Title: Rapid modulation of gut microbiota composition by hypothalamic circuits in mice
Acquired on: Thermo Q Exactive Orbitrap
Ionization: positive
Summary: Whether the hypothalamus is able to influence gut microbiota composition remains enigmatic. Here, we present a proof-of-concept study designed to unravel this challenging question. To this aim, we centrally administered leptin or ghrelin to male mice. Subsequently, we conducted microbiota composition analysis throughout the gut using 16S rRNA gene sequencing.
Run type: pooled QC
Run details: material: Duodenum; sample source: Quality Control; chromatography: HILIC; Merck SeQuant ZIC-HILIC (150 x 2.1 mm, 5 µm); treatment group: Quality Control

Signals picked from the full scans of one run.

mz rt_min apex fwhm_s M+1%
83.041 8.12 3.1e5 17 -
202.180 8.12 2.3e5 20 -
473.297 8.12 8.8e4 17 -
131.082 8.12 5.1e4 26 -
768.588 8.18 1.1e6 14 -
87.175 8.18 8.7e5 10 -
60.045 8.18 6.3e5 100 -
768.553 8.18 3.5e5 20 -
387.260 8.18 2.8e5 10 -
796.620 8.18 2.3e5 14 -
770.602 8.18 1.3e5 13 -
217.154 8.23 4.3e5 20 -
87.397 8.23 3.4e5 10 -
184.072 8.23 1.1e5 20 -
772.584 8.29 1.2e6 13 50
102.091 8.29 9.6e5 19 -
302.207 8.29 9.2e5 17 15
744.553 8.29 4.5e5 13 -
399.260 8.34 4.6e5 10 -
744.589 8.34 4.4e5 10 -
83.080 8.34 3.8e5 39 -
346.233 8.34 3.8e5 13 -
526.313 8.34 3.1e5 13 -
140.080 8.34 2.9e5 10 -
443.286 8.34 1.3e5 13 -
205.121 8.40 3.6e5 16 -
326.207 8.40 2.8e5 22 -
144.102 8.40 2.5e5 10 -
88.075 8.40 2.5e5 10 -
530.295 8.40 2.2e5 16 -
336.189 8.45 4.8e5 16 -
332.216 8.50 7.5e5 13 -
104.118 8.55 8.4e5 16 -
83.057 8.55 7.5e5 22 -
209.092 8.55 4.6e5 16 -
104.091 8.55 4.2e5 13 -
104.081 8.55 3.6e5 9 -
61.084 8.55 3.4e5 22 -
104.083 8.55 3.2e5 22 -
429.269 8.55 2.8e5 16 -
373.244 8.61 9.5e5 13 -
288.191 8.61 7.3e5 13 -
263.138 8.61 6.3e5 16 -
240.101 8.61 5.0e5 13 -
88.076 8.61 3.5e5 16 -
366.202 8.66 7.7e5 10 -
555.310 8.66 5.5e5 10 -
276.180 8.66 5.1e5 10 -
813.684 8.66 4.1e5 16 -
360.191 8.66 3.7e5 10 -
385.244 8.66 2.4e5 16 -
79.990 8.66 2.1e5 42 -
138.122 8.77 1.2e6 13 -
139.125 8.77 1.1e6 10 -
237.087 8.77 9.0e5 10 -
701.558 8.77 8.9e5 10 -
141.113 8.77 8.6e5 16 -
161.092 8.77 6.9e5 10 -
706.585 8.77 6.7e5 13 -
731.606 8.77 5.5e5 16 43
139.075 8.77 4.2e5 10 -
389.239 8.77 4.0e5 10 -
717.589 8.77 3.5e5 10 -
139.164 8.77 3.0e5 26 -
137.113 8.77 2.7e5 16 -
73.076 8.77 1.4e5 13 -
174.128 8.77 8.8e4 84 -
173.092 8.77 8.1e4 19 -
112.076 8.77 8.1e4 52 -
136.076 8.77 7.2e4 19 -
787.666 8.77 6.7e4 19 -
83.063 8.82 1.2e6 45 -
130.109 8.82 7.7e5 23 -
83.058 8.82 6.3e5 19 -
150.077 8.82 5.8e5 13 -
403.254 8.82 5.5e5 19 -
139.111 8.82 4.4e5 13 -
332.218 8.82 3.8e5 13 -
345.213 8.82 3.6e5 10 -
302.150 8.82 3.5e5 10 -
134.117 8.82 2.7e5 13 -
184.072 8.82 2.7e5 20 -
274.176 8.82 2.5e5 10 -
300.192 8.82 2.4e5 19 -
180.145 8.82 1.8e5 19 -
186.112 8.82 7.8e4 16 -
68.050 8.82 6.2e4 74 -
64.016 8.87 8.7e5 29 -
247.111 8.87 6.1e5 10 -
159.092 8.87 5.4e5 10 16
276.144 8.87 5.2e5 16 11
144.081 8.87 5.0e5 16 -
132.081 8.87 4.1e5 13 -
442.266 8.87 2.6e5 10 -
415.255 8.87 2.1e5 13 -
69.045 8.87 2.0e5 19 -
102.066 8.87 1.9e5 20 -
182.048 8.87 1.7e5 23 -
235.111 8.87 1.5e5 13 -
150.058 8.87 1.4e5 26 -
213.983 8.87 1.4e5 16 -
210.112 8.87 1.0e5 13 -
101.071 8.87 1.0e5 20 -
82.053 8.87 8.6e4 26 -
179.064 8.87 8.2e4 23 -
131.533 8.87 7.1e4 74 -
153.102 8.87 6.6e4 16 -
85.061 8.87 6.4e4 16 -
200.164 8.87 5.8e4 52 -
139.050 8.87 5.4e4 29 -
237.123 8.93 1.1e6 20 -
416.250 8.93 7.5e5 10 -
480.344 8.93 7.3e5 10 -
131.090 8.93 5.8e5 23 -
360.212 8.93 1.1e5 36 -
359.103 8.93 7.7e4 39 -
111.020 8.93 4.8e4 61 -
75.055 8.93 4.6e4 19 -
133.106 8.98 1.1e6 20 -
417.234 8.98 1.5e5 23 -
346.197 9.04 1.1e5 13 -
510.355 9.09 5.0e5 10 -
134.118 9.09 2.7e5 13 -
171.113 9.09 1.3e5 16 -
518.323 9.15 7.9e5 13 29
83.058 9.15 6.1e5 26 -
233.135 9.15 3.2e5 16 -
113.071 9.15 1.8e5 39 -
109.522 9.15 5.6e4 19 -
166.097 9.15 5.3e4 48 -
144.982 9.20 1.2e6 13 -
109.063 9.20 1.1e6 13 -
172.097 9.20 1.0e6 13 -
157.071 9.20 8.3e5 13 -
142.123 9.20 6.7e5 26 9
104.053 9.20 6.5e5 13 -
155.075 9.20 6.4e5 13 -
312.191 9.20 5.7e5 16 -
235.119 9.20 5.6e5 13 -
350.174 9.20 5.4e5 19 -
154.097 9.20 4.9e5 13 -
151.058 9.20 4.8e5 13 -
102.055 9.20 4.0e5 19 -
130.109 9.20 3.5e5 39 -
130.050 9.20 2.6e5 29 -
168.077 9.20 2.5e5 90 -
344.163 9.20 2.3e5 16 -
168.065 9.20 2.0e5 13 -
320.206 9.20 1.8e5 10 -
256.142 9.20 1.8e5 16 -
433.265 9.20 1.8e5 16 -
560.308 9.20 1.6e5 19 -
782.568 9.20 1.5e5 22 -
141.102 9.20 1.3e5 55 -
760.582 9.20 1.3e5 19 -
130.097 9.20 1.1e5 19 -
506.361 9.20 9.7e4 16 -
470.297 9.20 9.4e4 16 -
130.533 9.20 7.3e4 10 -
84.044 9.20 7.3e4 81 -
181.072 9.20 5.8e4 48 -
86.071 9.20 4.7e4 13 -
222.149 9.20 4.4e4 32 -
105.074 9.20 4.1e4 26 -
130.159 9.25 1.0e6 141 -
274.176 9.25 7.1e5 19 15
286.176 9.25 6.9e5 19 13
60.081 9.25 3.5e5 39 -
297.144 9.25 2.8e5 19 -
250.128 9.25 2.7e5 22 -
184.108 9.25 2.3e5 13 -
371.228 9.25 2.3e5 19 -
130.061 9.25 2.1e5 45 -
143.081 9.25 2.0e5 45 -
533.325 9.25 1.9e5 16 -
127.073 9.25 1.4e5 13 -
224.011 9.25 1.4e5 64 -
489.271 9.25 1.2e5 13 -
176.128 9.25 1.1e5 19 -
358.197 9.25 9.4e4 13 -
186.981 9.25 8.3e4 48 -
474.292 9.25 7.8e4 32 -
393.212 9.25 7.5e4 19 -
152.107 9.25 6.9e4 61 -
579.350 9.25 6.9e4 13 -
170.092 9.25 5.5e4 29 -
516.302 9.25 5.4e4 19 -
112.087 9.25 3.9e4 45 -
172.133 9.25 3.8e4 13 -
147.076 9.31 4.5e5 13 -
198.097 9.31 3.6e5 10 -
131.081 9.31 3.6e5 19 -
132.113 9.31 2.7e5 13 -
184.985 9.31 1.6e5 48 -
226.118 9.31 1.5e5 48 -
172.956 9.31 1.3e5 61 -
213.983 9.31 1.3e5 26 -
125.071 9.31 1.2e5 52 -
138.995 9.31 1.1e5 58 -
181.988 9.31 1.1e5 58 -
180.990 9.31 9.0e4 45 -
152.082 9.31 8.3e4 52 -
444.281 9.31 7.2e4 22 -
223.988 9.31 7.1e4 74 -
247.111 9.31 6.4e4 19 -
226.012 9.31 6.2e4 52 -
103.955 9.31 6.2e4 48 -
195.088 9.31 5.4e4 48 -
318.202 9.36 1.1e6 13 -
281.149 9.36 7.4e5 10 -
202.118 9.36 7.3e5 29 9
318.148 9.36 3.1e5 13 -
122.027 9.36 3.0e5 22 -
243.134 9.36 2.7e5 10 -
401.239 9.36 1.5e5 35 -
152.070 9.36 9.0e4 29 -
155.118 9.36 7.5e4 55 -
270.133 9.36 6.6e4 22 -
264.144 9.36 6.3e4 32 -
142.050 9.36 5.9e4 16 -
181.097 9.36 5.9e4 13 -
139.988 9.36 4.2e4 13 -
126.091 9.41 1.2e6 10 -
217.155 9.41 9.6e5 13 -
94.053 9.41 5.9e5 563 -
304.186 9.41 5.9e5 19 -
215.139 9.41 5.5e5 32 -
423.260 9.41 2.5e5 29 -
477.282 9.41 2.3e5 13 -
407.228 9.41 1.5e5 26 -
108.057 9.41 1.2e5 52 -
99.055 9.41 9.9e4 16 -
100.112 9.41 9.8e4 58 -
173.092 9.41 8.5e4 48 -
132.065 9.41 7.4e4 52 -
117.074 9.41 7.3e4 42 -
141.958 9.41 7.0e4 52 -
181.133 9.41 6.0e4 55 -
98.060 9.41 5.9e4 55 -
421.211 9.41 5.9e4 19 -
153.066 9.41 5.9e4 61 -
95.064 9.41 5.5e4 13 -
122.071 9.41 5.2e4 16 -
107.060 9.41 5.0e4 32 -
146.980 9.47 7.5e5 77 5
87.044 9.47 4.5e5 13 -
88.039 9.47 4.2e5 87 -
111.055 9.47 2.1e5 48 -
446.260 9.47 2.0e5 22 -
397.244 9.47 1.6e5 22 -
106.052 9.47 1.3e5 74 -
138.067 9.47 8.8e4 26 -
186.112 9.47 8.2e4 32 -
91.058 9.47 6.1e4 45 -
183.989 9.47 5.9e4 42 -
488.270 9.47 4.8e4 35 -
111.092 9.47 4.4e4 39 -
72.081 9.52 1.2e6 32 -
120.066 9.52 1.0e6 13 -
108.068 9.52 6.6e5 99 8
377.184 9.52 4.8e5 13 -
128.082 9.52 3.6e5 19 -
136.097 9.52 3.1e5 13 -
332.181 9.52 2.4e5 32 -
373.244 9.52 2.1e5 16 -
129.066 9.52 2.1e5 52 -
140.082 9.52 1.4e5 35 -
440.337 9.52 1.2e5 447 -
461.260 9.52 1.2e5 22 -
344.227 9.52 1.1e5 103 -
137.065 9.52 1.1e5 26 -
346.197 9.52 8.0e4 16 -
256.175 9.52 8.0e4 100 -
160.097 9.52 7.5e4 39 -
100.039 9.52 6.8e4 68 -
502.498 9.52 6.7e4 42 -
152.050 9.52 6.4e4 39 -
151.086 9.52 5.0e4 39 -
144.065 9.58 5.8e5 13 -
295.128 9.58 5.3e5 13 15
118.051 9.58 4.2e5 16 -
456.281 9.58 3.9e5 13 -
357.213 9.58 2.7e5 42 -
330.202 9.58 1.7e5 35 -
117.102 9.58 1.5e5 16 -
187.108 9.58 1.5e5 45 -
447.223 9.58 1.3e5 22 -
190.107 9.58 1.2e5 23 -
128.107 9.58 1.2e5 55 -
460.276 9.58 1.2e5 26 -
300.201 9.58 1.1e5 74 -
391.198 9.58 9.0e4 35 -
96.057 9.58 7.7e4 78 -
216.142 9.58 7.7e4 19 -
155.081 9.58 7.6e4 48 -
178.123 9.58 6.3e4 48 -
185.092 9.58 4.7e4 52 -
142.097 9.58 4.7e4 39 -
104.071 9.63 8.8e5 106 -
74.060 9.63 7.9e5 45 -
387.223 9.63 5.8e5 16 19
159.113 9.63 4.9e5 13 -
122.093 9.63 4.6e5 10 -
356.352 9.63 3.8e5 418 25
247.129 9.63 3.1e5 19 -
136.043 9.63 3.0e5 13 -
76.088 9.63 2.1e5 10 -
329.324 9.63 1.9e5 61 -
416.250 9.63 1.6e5 23 -
403.218 9.63 1.6e5 10 -
318.165 9.63 1.2e5 16 -
82.053 9.63 1.1e5 99 -
382.196 9.63 1.0e5 26 -
96.081 9.63 1.0e5 19 -
168.123 9.63 1.0e5 45 -
476.305 9.63 9.4e4 45 -
432.280 9.63 9.4e4 74 -
151.096 9.63 9.3e4 58 -
425.336 9.63 8.4e4 39 -
142.086 9.63 8.2e4 19 -
599.389 9.63 8.2e4 23 -
285.101 9.63 8.0e4 16 -
169.097 9.63 6.8e4 74 -
167.081 9.63 5.2e4 55 -
282.279 9.63 4.7e4 52 -
182.154 9.63 4.7e4 32 -
79.029 9.68 7.3e5 71 -
67.042 9.68 5.7e5 119 -
129.102 9.68 4.9e5 13 -
176.164 9.68 2.7e5 10 -
376.186 9.68 2.3e5 26 -
353.324 9.68 2.0e5 263 -
431.249 9.68 1.0e5 13 -
180.102 9.68 7.4e4 45 -
97.040 9.68 6.5e4 58 -
372.310 9.68 6.2e4 68 -
159.124 9.68 5.6e4 61 -
380.181 9.68 4.9e4 16 -
228.196 9.68 4.5e4 55 -
169.061 9.68 4.2e4 45 -
102.091 9.74 9.8e5 23 6
359.228 9.74 5.0e5 13 -
613.282 9.74 4.3e5 13 -
272.160 9.74 3.8e5 13 -
336.158 9.74 2.7e5 13 -
120.056 9.74 2.6e5 856 -
472.276 9.74 2.4e5 13 -
242.149 9.74 2.2e5 13 -
276.134 9.74 1.9e5 13 -
243.134 9.74 1.9e5 23 -
488.250 9.74 1.5e5 19 -
121.100 9.74 1.2e5 26 -
88.051 9.74 1.1e5 19 -
490.287 9.74 9.8e4 19 -
282.142 9.74 8.5e4 13 -
106.046 9.74 7.4e4 45 -
521.512 9.74 6.8e4 65 -
137.107 9.74 6.1e4 35 -
409.244 9.74 5.6e4 19 -
158.096 9.74 4.2e4 61 -
123.055 9.79 1.1e6 29 -
261.144 9.79 5.5e5 10 -
139.050 9.79 4.7e5 35 -
132.077 9.79 4.5e5 13 -
116.082 9.79 4.0e5 29 -
148.060 9.79 3.7e5 26 -
334.197 9.79 2.0e5 13 -
361.207 9.79 1.7e5 35 -
83.081 9.79 1.7e5 45 -
121.040 9.79 1.2e5 16 -
201.123 9.79 9.7e4 48 -
458.260 9.79 9.5e4 13 -
200.103 9.79 4.6e4 16 -
81.988 9.79 4.5e4 39 -
294.144 9.84 9.2e5 10 -
203.139 9.84 8.4e5 13 -
162.112 9.84 5.3e5 13 -
245.161 9.84 5.0e5 13 -
290.171 9.84 5.0e5 16 -
331.197 9.84 3.4e5 19 -
343.197 9.84 2.5e5 16 -
143.126 9.84 1.6e5 13 -
447.244 9.84 1.5e5 16 -
198.097 9.84 1.3e5 32 -
145.985 9.84 9.3e4 48 -
106.069 9.84 4.3e4 23 -
158.118 9.90 7.6e5 13 -
324.155 9.90 4.4e5 29 -
419.250 9.90 1.2e5 19 -
124.086 9.90 9.6e4 32 -
344.182 9.90 8.1e4 13 -
407.194 9.90 7.1e4 32 -
118.065 9.95 3.0e5 26 -
83.040 9.95 2.1e5 26 -
130.109 10.00 2.2e5 38 -
131.090 10.00 1.4e5 45 -
231.145 10.06 6.2e5 16 -
282.119 10.06 2.8e5 13 -
197.001 10.06 2.1e5 22 -
216.098 10.11 1.0e6 9 -
